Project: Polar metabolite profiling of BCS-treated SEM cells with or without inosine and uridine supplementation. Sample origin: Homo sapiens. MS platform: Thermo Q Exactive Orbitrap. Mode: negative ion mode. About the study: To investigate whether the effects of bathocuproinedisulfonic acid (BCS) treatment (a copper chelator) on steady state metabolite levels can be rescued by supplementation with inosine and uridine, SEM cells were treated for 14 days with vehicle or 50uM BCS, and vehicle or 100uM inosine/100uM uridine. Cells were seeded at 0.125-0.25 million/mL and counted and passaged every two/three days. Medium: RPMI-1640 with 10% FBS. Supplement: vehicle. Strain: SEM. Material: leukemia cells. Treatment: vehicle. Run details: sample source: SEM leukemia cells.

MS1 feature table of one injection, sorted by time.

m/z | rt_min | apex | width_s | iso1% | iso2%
76.748 | 6.21 | 2.0e5 | 13 | - | -
254.015 | 6.23 | 9.3e5 | 9 | - | -
274.000 | 6.23 | 9.2e5 | 8 | - | -
162.003 | 6.23 | 4.6e5 | 15 | - | -
306.962 | 6.23 | 3.9e5 | 17 | - | -
665.021 | 6.23 | 3.7e5 | 12 | - | -
201.022 | 6.23 | 3.7e5 | 20 | - | -
201.002 | 6.23 | 3.6e5 | 6 | - | -
197.481 | 6.23 | 3.3e5 | 24 | - | -
217.016 | 6.23 | 2.4e5 | 37 | - | -
175.487 | 6.23 | 2.3e5 | 12 | - | -
394.752 | 6.25 | 1.6e6 | 16 | - | -
124.995 | 6.25 | 9.8e5 | 10 | - | -
152.997 | 6.25 | 7.0e5 | 5 | - | -
373.021 | 6.25 | 6.9e5 | 10 | - | -
287.058 | 6.25 | 5.5e5 | 16 | - | -
389.053 | 6.25 | 4.9e5 | 7 | - | -
189.022 | 6.25 | 4.3e5 | 7 | - | -
113.026 | 6.25 | 4.1e5 | 8 | - | -
121.000 | 6.25 | 3.2e5 | 8 | - | -
201.982 | 6.25 | 2.9e5 | 6 | - | -
73.029 | 6.25 | 2.5e5 | 14 | - | -
276.016 | 6.25 | 2.3e5 | 13 | - | -
277.996 | 6.27 | 5.7e5 | 14 | - | -
425.003 | 6.27 | 5.6e5 | 12 | - | -
465.069 | 6.27 | 5.5e5 | 10 | - | -
225.997 | 6.27 | 4.7e5 | 21 | - | -
159.031 | 6.27 | 3.8e5 | 13 | - | -
157.124 | 6.27 | 3.5e5 | 79 | - | -
154.982 | 6.27 | 3.1e5 | 21 | - | -
265.056 | 6.29 | 1.5e6 | 13 | - | -
406.992 | 6.29 | 1.4e6 | 12 | - | -
321.985 | 6.29 | 1.1e6 | 12 | - | -
152.986 | 6.29 | 7.4e5 | 7 | - | -
106.997 | 6.29 | 5.9e5 | 13 | - | -
422.062 | 6.29 | 5.8e5 | 16 | - | -
294.993 | 6.29 | 4.8e5 | 32 | - | -
125.026 | 6.29 | 2.5e5 | 14 | - | -
699.011 | 6.29 | 2.4e5 | 15 | - | -
289.037 | 6.29 | 2.0e5 | 16 | - | -
130.024 | 6.31 | 1.6e6 | 27 | - | -
460.078 | 6.31 | 8.1e5 | 23 | - | -
153.020 | 6.31 | 4.6e5 | 31 | - | -
286.919 | 6.31 | 1.9e5 | 5 | - | -
152.982 | 6.31 | 1.8e5 | 38 | - | -
88.004 | 6.32 | 9.0e5 | 7 | - | -
283.264 | 6.32 | 6.2e5 | 81 | - | -
427.940 | 6.32 | 2.4e5 | 17 | - | -
149.047 | 6.32 | 2.0e5 | 15 | - | -
162.042 | 6.34 | 4.4e5 | 49 | - | -
226.018 | 6.34 | 3.6e5 | 43 | - | -
275.997 | 6.34 | 2.5e5 | 17 | - | -
279.036 | 6.34 | 1.7e5 | 10 | - | -
333.018 | 6.36 | 3.3e5 | 15 | - | -
608.975 | 6.36 | 2.5e5 | 16 | - | -
144.031 | 6.36 | 2.1e5 | 14 | - | -
259.046 | 6.38 | 1.5e6 | 35 | - | -
394.915 | 6.38 | 3.9e5 | 8 | - | -
131.025 | 6.38 | 2.4e5 | 18 | - | -
189.091 | 6.38 | 1.9e5 | 7 | - | -
219.015 | 6.38 | 1.7e5 | 20 | - | -
156.002 | 6.38 | 1.1e5 | 7 | - | -
88.004 | 6.40 | 1.0e6 | 5 | - | -
393.037 | 6.40 | 1.0e6 | 16 | - | -
297.046 | 6.40 | 3.3e5 | 7 | - | -
169.015 | 6.40 | 3.0e5 | 31 | - | -
379.978 | 6.40 | 2.9e5 | 32 | - | -
200.998 | 6.40 | 1.9e5 | 44 | - | -
248.973 | 6.40 | 1.6e5 | 23 | - | -
218.036 | 6.42 | 9.4e5 | 12 | - | -
193.024 | 6.42 | 7.6e5 | 16 | - | -
151.982 | 6.42 | 6.9e5 | 8 | - | -
375.073 | 6.42 | 5.3e5 | 15 | - | -
395.014 | 6.42 | 3.7e5 | 16 | - | -
437.074 | 6.42 | 3.0e5 | 12 | - | -
191.012 | 6.42 | 2.9e5 | 14 | - | -
396.934 | 6.42 | 2.1e5 | 8 | - | -
820.573 | 6.42 | 2.1e5 | 13 | - | -
241.036 | 6.42 | 1.9e5 | 28 | - | -
165.021 | 6.42 | 1.7e5 | 31 | - | -
245.015 | 6.42 | 1.7e5 | 10 | - | -
276.072 | 6.42 | 1.5e5 | 15 | - | -
395.037 | 6.42 | 1.5e5 | 6 | - | -
199.991 | 6.42 | 1.4e5 | 31 | - | -
815.923 | 6.42 | 1.3e5 | 6 | - | -
394.756 | 6.44 | 6.9e5 | 12 | - | -
71.014 | 6.44 | 6.7e5 | 13 | - | -
274.000 | 6.44 | 2.7e5 | 8 | - | -
257.872 | 6.44 | 2.6e5 | 9 | - | -
183.000 | 6.44 | 1.7e5 | 10 | - | -
347.043 | 6.44 | 1.6e5 | 28 | - | -
422.996 | 6.44 | 1.5e5 | 35 | - | -
129.040 | 6.44 | 1.5e5 | 12 | - | -
126.906 | 6.44 | 1.2e5 | 9 | - | -
245.971 | 6.46 | 1.1e6 | 6 | - | -
523.074 | 6.46 | 9.3e5 | 20 | 21 | -
141.021 | 6.46 | 8.2e5 | 38 | - | -
380.986 | 6.46 | 6.7e5 | 34 | - | -
277.943 | 6.46 | 4.2e5 | 14 | - | -
593.117 | 6.46 | 3.6e5 | 12 | - | -
421.054 | 6.46 | 3.4e5 | 20 | - | -
233.048 | 6.46 | 2.1e5 | 12 | - | -
118.016 | 6.46 | 1.5e5 | 20 | - | -
128.982 | 6.46 | 1.1e5 | 6 | - | -
320.043 | 6.48 | 9.1e5 | 15 | - | -
217.036 | 6.48 | 4.1e5 | 31 | - | -
398.057 | 6.48 | 2.0e5 | 22 | - | -
109.042 | 6.48 | 1.9e5 | 12 | - | -
374.077 | 6.48 | 1.8e5 | 16 | - | -
100.012 | 6.48 | 1.5e5 | 29 | - | -
405.047 | 6.50 | 1.4e6 | 22 | - | -
138.003 | 6.50 | 1.2e6 | 35 | - | -
201.041 | 6.50 | 1.1e6 | 45 | - | -
476.085 | 6.50 | 6.3e5 | 20 | 31 | -
207.035 | 6.50 | 4.5e5 | 18 | - | -
297.883 | 6.50 | 2.8e5 | 34 | - | -
522.077 | 6.50 | 2.4e5 | 17 | - | -
223.046 | 6.50 | 2.2e5 | 25 | - | -
288.975 | 6.50 | 1.6e5 | 36 | - | -
86.033 | 6.50 | 1.1e5 | 9 | - | -
172.959 | 6.50 | 9.4e4 | 24 | - | -
215.020 | 6.52 | 1.1e6 | 17 | - | -
424.052 | 6.52 | 4.6e5 | 17 | - | -
183.031 | 6.52 | 3.8e5 | 17 | - | -
242.176 | 6.52 | 3.7e5 | 80 | - | -
378.969 | 6.52 | 3.2e5 | 32 | - | -
719.037 | 6.52 | 3.1e5 | 19 | - | -
367.006 | 6.52 | 2.5e5 | 27 | - | -
121.031 | 6.52 | 2.4e5 | 44 | - | -
225.041 | 6.52 | 1.9e5 | 23 | - | -
848.606 | 6.52 | 1.9e5 | 16 | - | -
148.995 | 6.52 | 1.7e5 | 24 | - | -
122.087 | 6.52 | 1.4e5 | 17 | - | -
417.047 | 6.52 | 1.4e5 | 14 | - | -
100.986 | 6.52 | 1.4e5 | 37 | - | -
261.043 | 6.52 | 1.3e5 | 12 | - | -
379.068 | 6.52 | 1.2e5 | 9 | - | -
88.004 | 6.54 | 1.1e6 | 5 | - | -
243.051 | 6.54 | 9.5e5 | 35 | - | -
575.106 | 6.54 | 6.5e5 | 15 | 22 | -
479.084 | 6.54 | 4.2e5 | 30 | - | -
475.088 | 6.54 | 2.4e5 | 12 | - | -
322.980 | 6.54 | 1.6e5 | 10 | - | -
487.054 | 6.54 | 1.6e5 | 20 | - | -
381.989 | 6.54 | 1.6e5 | 8 | - | -
389.017 | 6.54 | 1.6e5 | 16 | - | -
322.046 | 6.54 | 1.6e5 | 21 | - | -
227.202 | 6.54 | 1.5e5 | 32 | - | -
210.034 | 6.54 | 1.3e5 | 24 | - | -
234.062 | 6.54 | 1.2e5 | 9 | - | -
758.969 | 6.54 | 1.2e5 | 9 | - | -
85.004 | 6.54 | 9.5e4 | 32 | - | -
324.065 | 6.56 | 5.5e5 | 29 | - | -
113.026 | 6.56 | 4.3e5 | 24 | - | -
166.055 | 6.56 | 4.1e5 | 29 | - | -
487.094 | 6.56 | 2.6e5 | 25 | - | -
256.236 | 6.56 | 2.3e5 | 37 | - | -
440.085 | 6.56 | 2.1e5 | 25 | - | -
537.089 | 6.56 | 1.5e5 | 14 | - | -
361.077 | 6.56 | 1.5e5 | 26 | - | -
152.036 | 6.56 | 1.5e5 | 29 | - | -
363.996 | 6.56 | 1.4e5 | 16 | - | -
137.026 | 6.56 | 1.1e5 | 27 | - | -
505.064 | 6.57 | 1.6e6 | 20 | 21 | -
325.184 | 6.57 | 1.1e6 | 83 | - | -
151.982 | 6.57 | 5.1e5 | 15 | - | -
212.076 | 6.57 | 4.8e5 | 76 | - | -
394.930 | 6.57 | 4.8e5 | 14 | - | -
419.065 | 6.57 | 3.3e5 | 21 | - | -
520.075 | 6.57 | 2.5e5 | 13 | - | -
166.016 | 6.57 | 2.0e5 | 58 | - | -
173.046 | 6.57 | 1.7e5 | 29 | - | -
101.061 | 6.57 | 1.5e5 | 12 | - | -
707.143 | 6.57 | 1.5e5 | 6 | - | -
235.046 | 6.57 | 1.5e5 | 28 | - | -
276.016 | 6.57 | 1.4e5 | 14 | - | -
284.267 | 6.57 | 1.3e5 | 10 | - | -
428.932 | 6.57 | 1.3e5 | 17 | - | -
503.195 | 6.57 | 1.3e5 | 12 | - | -
519.079 | 6.57 | 1.1e5 | 8 | - | -
212.018 | 6.57 | 1.1e5 | 10 | - | -
422.075 | 6.57 | 1.0e5 | 8 | - | -
166.045 | 6.57 | 8.7e4 | 7 | - | -
87.009 | 6.59 | 1.5e6 | 27 | - | -
131.036 | 6.59 | 1.2e6 | 12 | - | -
305.051 | 6.59 | 6.3e5 | 44 | - | -
381.032 | 6.59 | 2.4e5 | 28 | - | -
191.057 | 6.59 | 2.0e5 | 14 | - | -
574.111 | 6.59 | 1.5e5 | 20 | - | -
202.045 | 6.59 | 1.3e5 | 30 | - | -
213.041 | 6.59 | 1.3e5 | 15 | - | -
115.041 | 6.59 | 1.2e5 | 10 | - | -
311.168 | 6.61 | 9.1e5 | 92 | - | -
331.048 | 6.61 | 4.8e5 | 27 | - | -
390.049 | 6.61 | 4.2e5 | 25 | - | -
504.066 | 6.61 | 3.3e5 | 21 | - | -
183.988 | 6.61 | 1.6e5 | 10 | - | -
627.947 | 6.61 | 1.5e5 | 21 | - | -
379.006 | 6.61 | 1.4e5 | 26 | - | -
210.984 | 6.61 | 1.2e5 | 22 | - | -
